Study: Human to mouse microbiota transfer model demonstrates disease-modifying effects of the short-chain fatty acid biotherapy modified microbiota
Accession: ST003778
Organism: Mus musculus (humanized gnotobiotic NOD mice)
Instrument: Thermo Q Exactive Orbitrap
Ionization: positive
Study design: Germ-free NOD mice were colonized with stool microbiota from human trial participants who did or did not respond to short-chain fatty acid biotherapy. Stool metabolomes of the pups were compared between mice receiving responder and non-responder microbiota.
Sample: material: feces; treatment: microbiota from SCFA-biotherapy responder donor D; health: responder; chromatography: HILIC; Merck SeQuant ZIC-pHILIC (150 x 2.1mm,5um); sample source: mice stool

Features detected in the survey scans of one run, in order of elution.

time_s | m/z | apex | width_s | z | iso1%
497 | 133.0974 | 4.7e6 | 10 | - | -
497 | 133.0320 | 3.4e6 | 14 | - | -
497 | 295.1502 | 1.8e6 | 15 | - | -
497 | 350.2077 | 1.3e6 | 20 | - | -
497 | 421.2455 | 1.2e6 | 11 | - | -
497 | 400.1584 | 1.2e6 | 11 | - | -
498 | 176.0922 | 5.8e6 | 14 | - | -
498 | 322.1769 | 4.3e6 | 16 | - | -
498 | 578.3301 | 1.5e6 | 52 | - | -
499 | 258.0800 | 1.7e6 | 18 | - | -
499 | 171.0850 | 1.6e6 | 37 | - | -
499 | 278.1606 | 1.2e6 | 27 | - | -
499 | 249.0881 | 1.2e6 | 13 | - | -
500 | 273.1096 | 2.1e6 | 13 | - | -
500 | 331.1666 | 2.0e6 | 16 | - | -
500 | 162.0765 | 1.9e6 | 40 | - | -
500 | 317.1374 | 1.3e6 | 20 | - | -
501 | 352.1989 | 6.1e6 | 15 | 1 | 18
501 | 182.1181 | 3.8e6 | 13 | - | -
501 | 276.1449 | 3.5e6 | 44 | - | -
501 | 200.1036 | 3.2e6 | 14 | - | -
501 | 267.0979 | 2.0e6 | 50 | - | -
501 | 264.1453 | 1.8e6 | 20 | - | -
501 | 222.0984 | 1.6e6 | 31 | - | -
501 | 246.1130 | 1.5e6 | 15 | - | -
502 | 296.1126 | 5.5e6 | 61 | - | -
502 | 282.1330 | 5.0e6 | 60 | - | -
502 | 263.1397 | 2.7e6 | 23 | - | -
502 | 375.1744 | 2.6e6 | 15 | - | -
502 | 307.2021 | 2.2e6 | 38 | - | -
502 | 252.0985 | 1.6e6 | 25 | - | -
502 | 294.1189 | 1.6e6 | 24 | - | -
502 | 204.0665 | 1.4e6 | 22 | - | -
502 | 371.1961 | 1.2e6 | 12 | - | -
503 | 328.1377 | 4.0e6 | 69 | - | -
503 | 236.1284 | 2.0e6 | 48 | - | -
503 | 380.1932 | 1.8e6 | 15 | - | -
503 | 354.2145 | 1.7e6 | 11 | - | -
504 | 311.1033 | 5.2e6 | 15 | - | -
504 | 284.1121 | 3.9e6 | 39 | - | -
